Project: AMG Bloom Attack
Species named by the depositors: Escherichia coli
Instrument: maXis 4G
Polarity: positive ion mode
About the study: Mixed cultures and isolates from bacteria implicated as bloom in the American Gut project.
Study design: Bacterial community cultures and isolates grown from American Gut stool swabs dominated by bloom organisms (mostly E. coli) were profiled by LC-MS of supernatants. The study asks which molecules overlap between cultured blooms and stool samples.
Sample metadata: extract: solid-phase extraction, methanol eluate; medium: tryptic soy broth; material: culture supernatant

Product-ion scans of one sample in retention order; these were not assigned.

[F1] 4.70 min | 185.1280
| m/z | rel. int. |
|---|---|
| 185.1297 | 999 |
| 86.0941 | 329 |
| 161.0780 | 302 |
| 130.0461 | 236 |
| 166.0819 | 236 |
| 136.0717 | 220 |
| 173.0485 | 220 |
| 143.0316 | 214 |
| 114.0741 | 198 |
| 106.0648 | 192 |
| 171.9809 | 187 |
| 178.9846 | 181 |
| 143.9571 | 165 |
| 159.0722 | 165 |
| 163.1152 | 165 |
| 113.9605 | 154 |
| 166.1227 | 154 |
| 164.0126 | 132 |

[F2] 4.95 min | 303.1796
| m/z | rel. int. |
|---|---|
| 303.1802 | 999 |
| 171.0158 | 542 |
| 237.0985 | 432 |
| 221.1012 | 366 |
| 153.0017 | 153 |
| 121.0105 | 141 |
| 243.1271 | 138 |
| 86.0943 | 113 |
| 136.0863 | 106 |
| 219.0831 | 106 |
| 242.1230 | 103 |
| 129.0957 | 97 |
| 237.0674 | 97 |
| 210.9933 | 91 |
| 211.0422 | 91 |
| 195.1107 | 88 |
| 91.0544 | 81 |
| 112.9868 | 81 |

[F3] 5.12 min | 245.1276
| m/z | rel. int. |
|---|---|
| 245.1314 | 999 |
| 120.0833 | 317 |
| 98.0605 | 265 |
| 154.0759 | 258 |
| 221.1588 | 145 |
| 145.0786 | 121 |
| 233.1541 | 103 |
| 202.1166 | 96 |
| 216.0262 | 96 |
| 121.0823 | 90 |
| 212.1466 | 90 |
| 238.9187 | 90 |
| 195.0190 | 83 |
| 228.1268 | 83 |
| 198.1312 | 79 |
| 184.9536 | 69 |
| 219.1559 | 62 |
| 181.0917 | 59 |

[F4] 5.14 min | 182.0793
| m/z | rel. int. |
|---|---|
| 182.0814 | 999 |
| 153.1374 | 343 |
| 138.0645 | 136 |
| 155.1188 | 133 |
| 163.0567 | 133 |
| 110.0703 | 129 |
| 160.0500 | 107 |
| 164.0721 | 103 |
| 136.9931 | 100 |
| 170.0733 | 91 |
| 97.0801 | 87 |
| 140.9477 | 84 |
| 147.0522 | 81 |
| 163.0771 | 81 |
| 116.0684 | 78 |
| 165.1074 | 74 |
| 165.0447 | 71 |
| 158.0623 | 68 |

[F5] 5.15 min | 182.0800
| m/z | rel. int. |
|---|---|
| 182.0817 | 999 |
| 155.1183 | 479 |
| 164.0720 | 410 |
| 165.1018 | 203 |
| 153.1367 | 135 |
| 99.0601 | 123 |
| 134.0701 | 99 |
| 140.0656 | 99 |
| 163.0865 | 96 |
| 156.1202 | 93 |
| 169.0311 | 93 |
| 117.0322 | 90 |
| 152.1132 | 90 |
| 86.0911 | 87 |
| 155.0706 | 87 |
| 160.9922 | 81 |
| 140.9468 | 75 |
| 145.0741 | 75 |

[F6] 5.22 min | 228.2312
| m/z | rel. int. |
|---|---|
| 228.2319 | 999 |
| 181.0968 | 185 |
| 85.1001 | 49 |
| 161.1085 | 40 |
| 114.0898 | 37 |
| 157.9998 | 36 |
| 155.0579 | 32 |
| 93.0659 | 31 |
| 86.0328 | 30 |
| 104.0503 | 30 |
| 127.1236 | 26 |
| 169.0142 | 26 |
| 182.1005 | 25 |
| 193.0966 | 25 |
| 204.9568 | 25 |
| 86.1062 | 24 |
| 95.0867 | 24 |
| 102.0885 | 24 |

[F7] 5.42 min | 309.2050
| m/z | rel. int. |
|---|---|
| 309.2045 | 999 |
| 300.1727 | 127 |
| 267.1476 | 101 |
| 224.0988 | 95 |
| 107.0588 | 87 |
| 227.1659 | 84 |
| 270.9052 | 84 |
| 294.0763 | 81 |
| 146.0566 | 78 |
| 196.0640 | 78 |
| 275.9637 | 75 |
| 303.1155 | 75 |
| 271.1047 | 72 |
| 104.0347 | 64 |
| 179.1817 | 64 |
| 226.1235 | 61 |
| 117.0451 | 55 |
| 255.1012 | 55 |

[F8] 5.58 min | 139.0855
| m/z | rel. int. |
|---|---|
| 139.0840 | 999 |
| 121.0732 | 346 |
| 121.0288 | 71 |
| 80.9457 | 61 |
| 109.0682 | 54 |
| 116.9697 | 54 |
| 118.0990 | 29 |

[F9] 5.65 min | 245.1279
| m/z | rel. int. |
|---|---|
| 245.1292 | 999 |
| 120.0789 | 188 |
| 154.0774 | 139 |
| 197.0955 | 129 |
| 211.1450 | 112 |
| 149.0142 | 109 |
| 85.0649 | 102 |
| 180.9760 | 99 |
| 228.2377 | 99 |
| 229.1528 | 92 |
| 124.0866 | 89 |
| 145.0338 | 86 |
| 210.9160 | 79 |
| 215.0565 | 79 |
| 228.9681 | 79 |
| 172.1167 | 73 |
| 212.1486 | 73 |
| 121.0868 | 69 |

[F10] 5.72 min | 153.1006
| m/z | rel. int. |
|---|---|
| 153.1019 | 999 |
| 123.0924 | 202 |
| 135.0906 | 127 |
| 120.9625 | 104 |
| 92.9104 | 86 |
| 120.0692 | 72 |
| 141.0512 | 69 |
| 116.9269 | 60 |
| 116.0000 | 55 |
| 97.0256 | 52 |
| 138.0765 | 52 |

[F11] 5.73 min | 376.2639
| m/z | rel. int. |
|---|---|
| 145.1021 | 999 |
| 86.0571 | 952 |
| 119.0833 | 878 |
| 376.2598 | 683 |
| 146.1028 | 265 |
| 159.1109 | 238 |
| 117.0638 | 234 |
| 91.0512 | 183 |
| 230.1297 | 172 |
| 257.0640 | 172 |
| 303.1334 | 172 |
| 335.0014 | 168 |
| 112.0744 | 160 |
| 231.1568 | 160 |
| 244.1792 | 156 |
| 313.0957 | 152 |
| 134.8611 | 140 |
| 160.1183 | 137 |

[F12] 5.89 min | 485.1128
| m/z | rel. int. |
|---|---|
| 485.1135 | 999 |
| 134.0766 | 78 |
| 226.0455 | 68 |
| 265.0713 | 68 |
| 167.0696 | 66 |
| 298.1755 | 66 |
| 442.2018 | 66 |
| 116.0687 | 64 |
| 359.2434 | 64 |
| 360.2533 | 64 |
| 194.0800 | 60 |
| 276.1043 | 60 |
| 323.1422 | 58 |
| 483.5714 | 55 |
| 175.0365 | 53 |
| 248.0925 | 53 |
| 482.1960 | 53 |
| 258.0715 | 51 |

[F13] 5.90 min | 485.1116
| m/z | rel. int. |
|---|---|
| 485.1128 | 999 |
| 442.2376 | 37 |
| 225.0413 | 35 |
| 299.0705 | 35 |
| 307.1202 | 34 |
| 116.0705 | 32 |
| 467.1496 | 31 |
| 277.1496 | 30 |
| 180.9765 | 29 |
| 133.9922 | 28 |
| 475.1238 | 28 |
| 240.0089 | 26 |
| 178.0975 | 25 |
| 297.7993 | 25 |
| 399.6969 | 25 |
| 302.0812 | 24 |
| 243.0322 | 24 |
| 479.3308 | 24 |

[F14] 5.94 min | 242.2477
| m/z | rel. int. |
|---|---|
| 242.2489 | 999 |
| 84.0795 | 218 |
| 229.1362 | 166 |
| 192.9077 | 131 |
| 226.1627 | 131 |
| 137.0845 | 126 |
| 200.9685 | 126 |
| 98.0547 | 118 |
| 143.0578 | 118 |
| 146.0834 | 118 |
| 103.0618 | 113 |
| 225.1559 | 105 |
| 138.0515 | 100 |
| 164.0493 | 100 |
| 197.0095 | 100 |
| 214.2048 | 100 |
| 228.1135 | 100 |
| 197.1226 | 92 |

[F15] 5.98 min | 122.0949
| m/z | rel. int. |
|---|---|
| 105.0688 | 999 |
| 122.0951 | 382 |
| 106.0694 | 71 |
| 79.0539 | 66 |
| 103.0485 | 51 |

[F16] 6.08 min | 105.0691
| m/z | rel. int. |
|---|---|
| 105.0696 | 999 |
| 103.0555 | 122 |

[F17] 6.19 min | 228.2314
| m/z | rel. int. |
|---|---|
| 228.2340 | 999 |
| 181.0984 | 187 |
| 84.0819 | 124 |
| 212.1070 | 88 |
| 210.2070 | 85 |
| 165.1659 | 80 |
| 223.1470 | 74 |
| 130.9992 | 69 |
| 206.0036 | 66 |
| 182.0955 | 63 |
| 118.9677 | 61 |
| 125.0688 | 61 |
| 167.0043 | 61 |
| 172.0734 | 61 |
| 166.0015 | 58 |
| 98.0923 | 55 |
| 86.0949 | 52 |
| 184.0731 | 50 |

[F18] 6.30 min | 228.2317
| m/z | rel. int. |
|---|---|
| 228.2328 | 999 |
| 181.1004 | 372 |
| 86.0983 | 90 |
| 109.0924 | 67 |
| 185.0600 | 67 |
| 211.1172 | 65 |
| 117.9625 | 61 |
| 151.1493 | 61 |
| 126.0740 | 56 |
| 180.1760 | 56 |
| 125.0699 | 52 |
| 139.0506 | 52 |
| 145.9540 | 50 |
| 151.9748 | 46 |
| 145.9312 | 44 |
| 160.9476 | 44 |
| 169.0954 | 44 |
| 87.9768 | 42 |

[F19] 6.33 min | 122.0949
| m/z | rel. int. |
|---|---|
| 105.0683 | 999 |
| 122.0960 | 269 |
| 106.0715 | 112 |
| 98.0067 | 92 |
| 91.0560 | 58 |
| 81.0675 | 51 |
| 83.0601 | 44 |

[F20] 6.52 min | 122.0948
| m/z | rel. int. |
|---|---|
| 105.0667 | 999 |
| 122.0956 | 164 |
| 88.0207 | 121 |
| 89.0270 | 77 |
| 98.9373 | 60 |

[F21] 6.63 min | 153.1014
| m/z | rel. int. |
|---|---|
| 153.1043 | 999 |
| 110.0613 | 254 |
| 123.0908 | 190 |
| 135.0962 | 144 |
| 134.0938 | 110 |

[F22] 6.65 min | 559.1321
| m/z | rel. int. |
|---|---|
| 559.1332 | 999 |
| 373.1058 | 66 |
| 224.0710 | 37 |
| 225.0580 | 32 |
| 91.0565 | 30 |
| 248.9895 | 28 |
| 372.1082 | 28 |
| 226.0346 | 27 |
| 217.1412 | 26 |
| 244.1311 | 26 |
| 361.1901 | 23 |
| 302.1611 | 23 |
| 432.1282 | 22 |
| 205.1254 | 21 |
| 301.2103 | 21 |
| 104.0536 | 21 |
| 190.9776 | 21 |
| 93.0572 | 19 |

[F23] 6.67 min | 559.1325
| m/z | rel. int. |
|---|---|
| 559.1356 | 999 |
| 211.0164 | 82 |
| 101.0685 | 79 |
| 223.0622 | 75 |
| 371.1013 | 75 |
| 355.0611 | 68 |
| 301.9160 | 63 |
| 221.0430 | 61 |
| 301.2206 | 57 |
| 374.1011 | 56 |
| 352.6585 | 54 |
| 293.1603 | 52 |
| 393.2545 | 52 |
| 209.0112 | 50 |
| 212.0982 | 50 |
| 526.0297 | 50 |
| 228.0826 | 48 |
| 405.2255 | 48 |

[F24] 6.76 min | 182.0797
| m/z | rel. int. |
|---|---|
| 182.0825 | 999 |
| 140.0705 | 204 |
| 153.1512 | 183 |
| 165.0740 | 157 |
| 177.9625 | 149 |
| 150.0823 | 132 |
| 86.0947 | 128 |
| 156.1292 | 123 |
| 111.0886 | 119 |
| 164.0653 | 98 |
| 117.9607 | 94 |
| 138.0683 | 81 |
| 148.9597 | 81 |
| 127.1219 | 77 |
| 156.0631 | 68 |
| 155.1136 | 55 |

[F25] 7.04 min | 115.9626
| m/z | rel. int. |
|---|---|
| 115.9626 | 999 |
| 74.9363 | 434 |
| 92.9464 | 371 |
| 76.9320 | 111 |
| 93.0174 | 87 |
| 94.9521 | 83 |
| 75.9350 | 62 |
| 75.0120 | 52 |
| 102.9412 | 42 |

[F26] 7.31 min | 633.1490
| m/z | rel. int. |
|---|---|
| 633.1501 | 999 |
| 223.0647 | 107 |
| 285.0117 | 69 |
| 116.0736 | 63 |
| 373.0963 | 55 |
| 286.0154 | 54 |
| 355.0688 | 53 |
| 298.0904 | 51 |
| 357.0742 | 51 |
| 210.0140 | 49 |
| 227.0396 | 48 |
| 226.0467 | 45 |
| 281.0447 | 43 |
| 372.1066 | 42 |
| 225.0573 | 39 |
| 235.1255 | 36 |
| 225.0426 | 36 |
| 371.1041 | 36 |

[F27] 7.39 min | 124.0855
| m/z | rel. int. |
|---|---|
| 124.0867 | 999 |
| 106.0708 | 79 |

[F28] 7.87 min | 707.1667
| m/z | rel. int. |
|---|---|
| 707.1636 | 999 |
| 372.1061 | 64 |
| 225.0388 | 62 |
| 431.0896 | 58 |
| 371.0982 | 50 |
| 373.0984 | 43 |
| 283.0463 | 38 |
| 299.0636 | 36 |
| 227.0450 | 36 |
| 446.1202 | 34 |
| 447.1224 | 34 |
| 223.0580 | 34 |
| 357.0636 | 33 |
| 226.0457 | 31 |
| 361.0405 | 30 |
| 300.0585 | 29 |
| 445.1202 | 28 |
| 344.7755 | 26 |

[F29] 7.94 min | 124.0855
| m/z | rel. int. |
|---|---|
| 124.0847 | 999 |
| 83.0605 | 40 |
| 106.0639 | 32 |
| 114.9703 | 17 |

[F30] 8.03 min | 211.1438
| m/z | rel. int. |
|---|---|
| 211.1444 | 999 |
| 86.0958 | 213 |
| 98.0582 | 89 |
| 183.1520 | 43 |
| 153.0590 | 36 |
| 164.9377 | 31 |
| 138.1292 | 29 |
| 87.1010 | 24 |
| 154.0787 | 24 |
| 192.1143 | 24 |
| 114.0891 | 23 |
| 135.1127 | 23 |
| 126.0778 | 22 |
| 198.0603 | 22 |
| 183.1155 | 20 |
| 185.1665 | 20 |
| 84.0397 | 19 |
| 136.1272 | 19 |

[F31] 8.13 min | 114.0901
| m/z | rel. int. |
|---|---|
| 114.0898 | 999 |
| 100.0019 | 110 |
| 96.0774 | 86 |
| 98.0095 | 70 |
| 92.9462 | 43 |
| 90.1051 | 35 |

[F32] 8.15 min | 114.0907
| m/z | rel. int. |
|---|---|
| 114.0888 | 999 |
| 108.0119 | 80 |
| 74.9356 | 71 |

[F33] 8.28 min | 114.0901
| m/z | rel. int. |
|---|---|
| 114.0912 | 999 |
| 108.0096 | 120 |
| 109.0056 | 90 |
| 100.0000 | 69 |
| 90.9989 | 62 |

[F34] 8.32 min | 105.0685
| m/z | rel. int. |
|---|---|
| 105.0704 | 999 |
| 79.0529 | 168 |
| 103.0502 | 58 |

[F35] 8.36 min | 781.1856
| m/z | rel. int. |
|---|---|
| 781.1885 | 999 |
| 225.0428 | 194 |
| 372.1025 | 171 |
| 299.0638 | 157 |
| 371.0988 | 142 |
| 355.0706 | 124 |
| 223.0585 | 110 |
| 447.1109 | 105 |
| 301.0611 | 99 |
| 373.1010 | 96 |
| 431.0840 | 94 |
| 297.0800 | 88 |
| 224.0660 | 80 |
| 285.0079 | 80 |
| 357.0677 | 71 |
| 300.0672 | 64 |
| 281.0499 | 60 |
| 356.0718 | 56 |

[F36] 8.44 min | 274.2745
| m/z | rel. int. |
|---|---|
| 274.2773 | 999 |
| 90.9808 | 131 |
| 106.0849 | 128 |
| 88.0726 | 82 |
| 190.1459 | 82 |
| 211.1402 | 79 |
| 85.0285 | 76 |
| 102.0831 | 76 |
| 247.1517 | 61 |

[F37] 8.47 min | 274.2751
| m/z | rel. int. |
|---|---|
| 274.2752 | 999 |
| 248.0927 | 142 |
| 198.1041 | 121 |
| 256.2645 | 121 |
| 217.0971 | 94 |
| 233.1288 | 94 |
| 178.0631 | 87 |
| 236.0820 | 83 |
| 88.0728 | 80 |
| 85.1001 | 73 |
| 255.1694 | 69 |
| 87.9992 | 66 |
| 94.0729 | 66 |
| 245.1295 | 66 |
| 257.2523 | 66 |
| 254.1824 | 62 |
| 107.9662 | 55 |
| 227.1702 | 52 |

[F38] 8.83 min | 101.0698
| m/z | rel. int. |
|---|---|
| 101.0706 | 999 |
| 98.0070 | 101 |
| 99.0164 | 85 |
| 88.9978 | 75 |

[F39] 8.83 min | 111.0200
| m/z | rel. int. |
|---|---|
| 97.0088 | 999 |
| 88.0037 | 962 |
| 106.0128 | 516 |
| 98.0082 | 342 |
| 107.0167 | 242 |
| 78.9964 | 155 |
| 79.9933 | 128 |
| 96.9576 | 105 |
| 97.0921 | 96 |
| 109.0162 | 96 |
| 96.9074 | 78 |

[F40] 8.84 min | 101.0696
| m/z | rel. int. |
|---|---|
| 101.0706 | 999 |
| 100.0746 | 243 |

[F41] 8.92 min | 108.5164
| m/z | rel. int. |
|---|---|
| 108.5163 | 999 |
| 80.0490 | 564 |

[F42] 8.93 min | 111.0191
| m/z | rel. int. |
|---|---|
| 97.0095 | 999 |
| 107.0144 | 456 |
| 88.0021 | 360 |
| 106.0138 | 352 |
| 79.0006 | 248 |
| 109.0209 | 240 |
| 89.0025 | 208 |
| 108.8770 | 200 |

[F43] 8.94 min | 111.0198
| m/z | rel. int. |
|---|---|
| 97.0086 | 999 |
| 106.0123 | 627 |
| 98.0065 | 340 |
| 107.0120 | 229 |
| 88.0019 | 192 |
| 99.0727 | 95 |
| 84.9541 | 90 |
| 109.0082 | 84 |
| 107.8614 | 69 |
| 100.0149 | 63 |
| 108.8655 | 61 |

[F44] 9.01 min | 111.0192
| m/z | rel. int. |
|---|---|
| 97.0082 | 999 |
| 88.0057 | 611 |
| 98.0050 | 440 |
| 106.0131 | 316 |
| 109.0809 | 166 |
| 88.9995 | 119 |
| 103.9428 | 78 |
| 109.0130 | 67 |

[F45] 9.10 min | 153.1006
| m/z | rel. int. |
|---|---|
| 153.1011 | 999 |
| 135.0926 | 396 |
| 110.0587 | 174 |
| 122.0832 | 163 |
| 134.0582 | 131 |
| 124.0634 | 127 |
| 112.1065 | 119 |
| 94.0326 | 111 |
| 107.0600 | 103 |
| 93.0327 | 95 |
| 111.0580 | 83 |
| 99.0909 | 75 |
| 109.0207 | 75 |
| 125.8521 | 48 |

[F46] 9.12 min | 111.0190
| m/z | rel. int. |
|---|---|
| 97.0086 | 999 |
| 106.0140 | 532 |
| 88.0032 | 300 |
| 78.9968 | 172 |
| 100.0131 | 155 |
| 89.0017 | 68 |
| 98.0057 | 58 |
| 97.0773 | 31 |

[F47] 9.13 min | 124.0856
| m/z | rel. int. |
|---|---|
| 124.0864 | 999 |
| 83.0604 | 34 |
| 106.0742 | 21 |
| 107.0528 | 19 |
| 112.0324 | 18 |

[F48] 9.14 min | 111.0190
| m/z | rel. int. |
|---|---|
| 97.0096 | 999 |
| 106.0107 | 617 |
| 89.0008 | 377 |
| 88.0026 | 337 |
| 97.0920 | 183 |
| 88.0324 | 171 |
| 98.0083 | 148 |
| 88.9335 | 137 |
| 97.9303 | 108 |

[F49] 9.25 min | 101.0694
| m/z | rel. int. |
|---|---|
| 101.0700 | 999 |
| 82.9364 | 36 |

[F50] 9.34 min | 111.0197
| m/z | rel. int. |
|---|---|
| 106.0137 | 999 |
| 97.0089 | 592 |
| 88.0043 | 386 |
| 98.0058 | 180 |
| 89.0031 | 91 |
| 93.9527 | 71 |
| 100.0099 | 32 |

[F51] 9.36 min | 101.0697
| m/z | rel. int. |
|---|---|
| 101.0693 | 999 |
| 100.0734 | 63 |
| 100.9403 | 46 |
| 100.1071 | 34 |

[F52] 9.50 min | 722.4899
| m/z | rel. int. |
|---|---|
| 663.4500 | 999 |
| 685.4367 | 923 |
| 495.2659 | 768 |
| 551.3268 | 368 |
| 664.4533 | 334 |
| 686.4390 | 270 |
| 327.0768 | 260 |
| 607.3895 | 259 |
| 439.2027 | 181 |
| 383.1381 | 174 |
| 496.2678 | 172 |
| 251.0442 | 117 |
| 665.4540 | 98 |
| 497.2660 | 89 |
| 328.0834 | 62 |
| 552.3324 | 57 |
| 608.3915 | 44 |
| 719.5074 | 42 |

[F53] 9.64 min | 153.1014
| m/z | rel. int. |
|---|---|
| 153.0986 | 999 |
| 135.0901 | 220 |
| 134.0551 | 124 |
| 123.0734 | 66 |
| 135.0688 | 59 |

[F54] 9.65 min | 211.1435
| m/z | rel. int. |
|---|---|
| 211.1447 | 999 |
| 86.0966 | 131 |
| 183.1469 | 104 |
| 170.0694 | 73 |
| 123.0494 | 65 |
| 153.0551 | 65 |
| 153.1336 | 54 |
| 155.0853 | 52 |
| 154.0667 | 46 |
| 185.1624 | 46 |
| 137.0722 | 40 |
| 123.0777 | 37 |
| 152.1477 | 37 |
| 209.2483 | 35 |

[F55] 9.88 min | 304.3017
| m/z | rel. int. |
|---|---|
| 304.3024 | 999 |
| 91.0526 | 188 |
| 302.3091 | 142 |
| 235.1194 | 80 |
| 213.2430 | 72 |
| 90.9697 | 63 |
| 185.1587 | 61 |
| 250.0786 | 42 |
| 260.0608 | 38 |
| 258.1064 | 25 |

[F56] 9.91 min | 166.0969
| m/z | rel. int. |
|---|---|
| 124.0848 | 999 |
| 166.0987 | 856 |
| 125.0864 | 183 |
| 83.0565 | 178 |
| 120.0775 | 156 |
| 150.1059 | 100 |
| 110.0626 | 65 |
| 123.0863 | 55 |
| 133.0581 | 53 |
| 121.0938 | 50 |
| 149.1041 | 45 |
| 148.0843 | 38 |

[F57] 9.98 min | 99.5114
| m/z | rel. int. |
|---|---|
| 97.0086 | 999 |
| 88.0033 | 597 |
| 98.0062 | 275 |
| 89.0012 | 95 |
| 78.9980 | 80 |

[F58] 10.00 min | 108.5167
| m/z | rel. int. |
|---|---|
| 87.0029 | 999 |
| 96.0089 | 729 |
| 97.0089 | 218 |
| 98.0122 | 107 |
| 77.9994 | 99 |
| 95.0123 | 89 |
| 105.0154 | 75 |
| 86.0061 | 46 |
| 99.9493 | 38 |
| 78.9970 | 36 |

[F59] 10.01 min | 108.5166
| m/z | rel. int. |
|---|---|
| 87.0031 | 999 |
| 96.0081 | 872 |
| 86.0062 | 145 |
| 95.0111 | 107 |
| 105.0135 | 105 |
| 98.0126 | 77 |
| 77.9985 | 70 |

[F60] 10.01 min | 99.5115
| m/z | rel. int. |
|---|---|
| 97.0085 | 999 |
| 96.0069 | 750 |
| 87.0031 | 712 |
| 88.0033 | 354 |
| 98.0071 | 156 |
| 89.0013 | 77 |
| 90.9454 | 61 |
| 78.9980 | 54 |
| 96.9296 | 42 |

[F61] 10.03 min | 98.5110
| m/z | rel. int. |
|---|---|
| 87.0034 | 999 |
| 96.0083 | 782 |
| 97.0077 | 183 |
| 77.9978 | 76 |
| 88.0027 | 72 |
| 95.0119 | 44 |

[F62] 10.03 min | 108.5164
| m/z | rel. int. |
|---|---|
| 87.0029 | 999 |
| 96.0082 | 872 |
| 86.0054 | 125 |
| 77.9968 | 100 |
| 105.0124 | 80 |
| 95.0101 | 48 |

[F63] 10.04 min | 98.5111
| m/z | rel. int. |
|---|---|
| 87.0027 | 999 |
| 96.0079 | 900 |
| 86.0053 | 115 |
| 97.0107 | 111 |
| 77.9985 | 90 |
| 90.9447 | 63 |
| 95.0122 | 36 |

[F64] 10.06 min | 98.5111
| m/z | rel. int. |
|---|---|
| 87.0029 | 999 |
| 96.0085 | 732 |
| 97.0085 | 65 |
| 77.9971 | 63 |
| 90.9455 | 52 |
| 88.0037 | 42 |
| 86.0058 | 30 |

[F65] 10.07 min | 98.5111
| m/z | rel. int. |
|---|---|
| 87.0032 | 999 |
| 96.0084 | 845 |
| 77.9975 | 75 |
| 97.0096 | 50 |
| 90.9462 | 44 |
| 86.0045 | 33 |

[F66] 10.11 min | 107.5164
| m/z | rel. int. |
|---|---|
| 95.0110 | 999 |
| 86.0061 | 729 |
| 96.0076 | 288 |
| 87.0048 | 245 |
| 98.0154 | 136 |
| 88.9316 | 121 |
| 97.0275 | 101 |
| 87.0608 | 98 |
| 90.9474 | 76 |
| 93.0184 | 66 |
| 97.9455 | 66 |
| 94.9427 | 30 |

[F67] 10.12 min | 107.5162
| m/z | rel. int. |
|---|---|
| 86.0049 | 999 |
| 95.0095 | 912 |
| 96.0080 | 394 |
| 106.0126 | 163 |
| 94.0102 | 142 |
| 87.0026 | 118 |
| 105.0143 | 92 |
| 93.0246 | 83 |
| 95.1270 | 71 |
| 97.9530 | 68 |
| 88.9521 | 61 |
| 90.8951 | 54 |
| 75.0075 | 42 |
| 98.0259 | 33 |

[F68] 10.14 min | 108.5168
| m/z | rel. int. |
|---|---|
| 87.0029 | 999 |
| 96.0080 | 806 |
| 77.9983 | 123 |
| 105.0119 | 87 |
| 86.0050 | 85 |
| 95.0113 | 83 |

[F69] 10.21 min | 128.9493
| m/z | rel. int. |
|---|---|
| 128.9480 | 999 |
| 118.0423 | 87 |
| 125.9606 | 87 |
| 102.9436 | 84 |
| 123.9438 | 80 |
| 78.9991 | 77 |
| 88.9632 | 77 |
| 104.9628 | 77 |
| 86.0175 | 40 |

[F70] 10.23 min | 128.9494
| m/z | rel. int. |
|---|---|
| 128.9489 | 999 |
| 106.9373 | 120 |
| 103.0126 | 100 |
| 84.0831 | 93 |
| 118.9623 | 90 |
| 124.0093 | 83 |
| 113.0205 | 80 |
| 84.9568 | 70 |
| 111.1283 | 70 |
| 111.9626 | 67 |
| 98.9620 | 60 |
| 98.9750 | 60 |

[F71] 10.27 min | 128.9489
| m/z | rel. int. |
|---|---|
| 128.9500 | 999 |
| 82.0646 | 107 |
| 120.0225 | 107 |
| 105.9545 | 103 |
| 85.0668 | 83 |
| 119.9501 | 79 |

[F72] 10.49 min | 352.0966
| m/z | rel. int. |
|---|---|
| 329.0797 | 999 |
| 311.0650 | 158 |
| 287.1223 | 125 |
| 291.8797 | 122 |
| 331.1238 | 104 |
| 332.0648 | 104 |
| 347.0711 | 100 |
| 268.1039 | 94 |
| 236.9922 | 91 |
| 265.0269 | 88 |
| 349.0642 | 88 |
| 113.0681 | 85 |
| 184.9110 | 85 |
| 263.9157 | 85 |
| 270.0142 | 79 |
| 301.0242 | 79 |
| 242.9939 | 76 |
| 306.1119 | 76 |

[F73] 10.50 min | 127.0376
| m/z | rel. int. |
|---|---|
| 127.0375 | 999 |
| 84.9593 | 188 |
| 81.0317 | 93 |
| 109.0202 | 76 |
| 107.9439 | 71 |
| 95.0056 | 62 |
| 102.9706 | 52 |
| 120.9809 | 52 |

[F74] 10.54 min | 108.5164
| m/z | rel. int. |
|---|---|
| 87.0036 | 999 |
| 96.0103 | 980 |
| 95.0105 | 243 |
| 86.9727 | 89 |
| 95.9866 | 73 |
| 77.9938 | 70 |
| 105.0070 | 70 |
| 98.0789 | 67 |
